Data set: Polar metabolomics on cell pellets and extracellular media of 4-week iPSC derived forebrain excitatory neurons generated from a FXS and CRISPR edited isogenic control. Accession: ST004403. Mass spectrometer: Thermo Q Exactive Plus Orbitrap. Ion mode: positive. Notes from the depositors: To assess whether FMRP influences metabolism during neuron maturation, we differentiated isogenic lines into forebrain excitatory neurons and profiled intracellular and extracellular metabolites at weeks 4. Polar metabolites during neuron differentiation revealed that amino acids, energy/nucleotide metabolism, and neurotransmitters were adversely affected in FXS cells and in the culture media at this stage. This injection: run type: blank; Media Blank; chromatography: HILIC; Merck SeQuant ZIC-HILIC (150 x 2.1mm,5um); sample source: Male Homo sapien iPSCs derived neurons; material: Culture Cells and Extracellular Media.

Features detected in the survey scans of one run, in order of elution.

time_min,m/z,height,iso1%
15.53,140.959,3.9e4,-
15.53,196.126,3.9e4,-
15.53,209.190,3.8e4,-
15.53,173.092,3.7e4,-
15.53,162.103,2.9e4,-
15.55,136.112,3.3e4,-
15.57,232.170,3.9e4,-
15.57,196.170,3.5e4,-
15.60,120.973,2.5e5,-
15.60,241.180,6.1e4,-
15.60,97.065,5.7e4,-
15.60,216.123,5.2e4,-
15.60,429.279,3.9e4,-
15.62,162.929,8.4e4,-
15.62,221.023,5.4e4,-
15.62,126.078,4.5e4,-
15.62,241.216,4.2e4,-
15.62,171.157,3.2e4,-
15.65,309.227,4.0e4,-
15.67,197.017,9.1e4,-
15.67,203.956,7.9e4,-
15.67,234.149,4.7e4,-
15.67,193.123,3.9e4,-
15.67,164.921,3.2e4,-
15.70,297.960,1.0e5,-
15.70,273.960,5.6e4,-
15.70,145.170,4.5e4,-
15.70,225.196,4.0e4,-
15.70,213.094,3.6e4,-
15.72,182.118,4.9e4,-
15.72,284.207,4.7e4,-
15.72,208.170,4.6e4,-
15.72,263.146,4.5e4,-
15.72,192.175,3.4e4,-
15.74,160.116,5.3e4,-
15.74,121.085,3.6e4,-
15.77,438.841,5.7e4,-
15.77,187.144,5.1e4,-
15.77,105.070,4.8e4,-
15.77,178.086,4.2e4,-
15.77,359.922,3.6e4,-
15.79,113.060,5.3e4,-
15.79,185.184,3.9e4,-
15.79,103.132,3.4e4,-
15.79,136.112,3.3e4,-
15.82,88.079,5.0e4,-
15.82,110.097,4.4e4,-
15.82,88.074,4.4e4,-
15.82,195.113,4.4e4,-
15.82,112.059,3.8e4,-
15.84,266.080,4.7e4,-
15.84,378.875,4.7e4,-
15.84,222.098,4.4e4,-
15.84,139.076,4.0e4,-
15.84,183.149,3.8e4,-
15.86,219.983,6.1e4,-
15.89,136.950,1.2e5,-
15.89,183.102,5.0e4,-
15.89,260.912,4.6e4,-
15.89,188.092,4.5e4,-
15.89,220.170,4.2e4,-
15.89,111.067,3.7e4,-
15.89,161.092,3.6e4,-
15.89,227.164,3.5e4,-
15.91,374.903,1.5e5,-
15.91,188.942,7.6e4,-
15.91,89.073,3.9e4,-
15.94,94.046,7.6e4,-
15.94,362.898,5.8e4,-
15.94,143.118,5.5e4,-
15.94,180.138,5.2e4,-
15.94,160.116,4.6e4,-
15.94,135.117,4.2e4,-
15.98,186.944,4.5e5,-
15.98,228.934,5.9e4,-
15.98,389.345,5.6e4,-
15.98,240.143,5.0e4,-
15.98,198.001,4.9e4,-
15.98,120.102,4.9e4,-
15.98,112.062,4.6e4,-
15.98,193.122,4.0e4,-
15.98,286.310,3.9e4,-
15.98,350.899,3.9e4,-
16.01,309.227,5.2e4,-
16.03,206.190,6.4e4,-
16.03,105.070,3.8e4,-
16.06,202.922,2.0e5,-
16.06,115.076,4.9e4,-
16.06,213.149,4.7e4,-
16.08,164.921,4.5e4,-
16.11,296.926,1.2e5,-
16.11,181.108,4.3e4,-
16.11,185.129,3.8e4,-
16.13,226.937,3.0e5,-
16.13,230.175,5.9e4,-
16.13,178.086,4.9e4,-
16.13,199.170,4.6e4,-
16.13,145.170,4.5e4,-
16.13,204.923,4.3e4,-
16.13,155.093,3.8e4,-
16.13,232.169,3.6e4,-
16.15,160.965,6.8e4,-
16.15,146.926,5.5e4,-
16.15,137.107,5.0e4,-
16.15,227.201,5.0e4,-
16.15,212.033,4.7e4,-
16.15,113.046,4.2e4,-
16.15,185.117,4.1e4,-
16.15,79.042,4.1e4,-
16.18,197.092,4.8e4,-
16.18,170.081,4.5e4,-
16.18,172.146,4.2e4,-
16.20,218.949,6.8e4,-
16.20,201.123,5.4e4,-
16.20,209.190,5.0e4,-
16.20,137.096,3.6e4,-
16.23,144.928,5.3e5,-
16.23,78.956,6.6e4,-
16.23,117.091,4.5e4,-
16.23,83.050,4.4e4,-
16.25,119.040,6.9e4,-
16.25,214.099,5.1e4,-
16.25,326.280,4.3e4,-
16.25,121.101,4.1e4,-
16.25,200.237,3.7e4,-
16.27,114.105,4.3e4,-
16.27,220.206,4.2e4,-
16.27,286.310,3.9e4,-
16.27,398.265,3.3e4,-
16.30,187.945,6.3e4,-
16.30,313.176,4.6e4,-
16.30,177.113,4.5e4,-
16.30,136.112,4.2e4,-
16.30,200.201,4.1e4,-
16.30,202.144,3.8e4,-
16.32,266.897,5.5e4,-
16.32,213.149,4.3e4,-
16.32,103.132,4.1e4,-
16.35,332.901,1.0e5,-
16.35,396.848,6.9e4,-
16.35,374.856,5.8e4,-
16.35,242.914,5.4e4,-
16.35,227.937,4.6e4,-
16.35,163.087,3.4e4,-
16.37,292.908,2.5e5,-
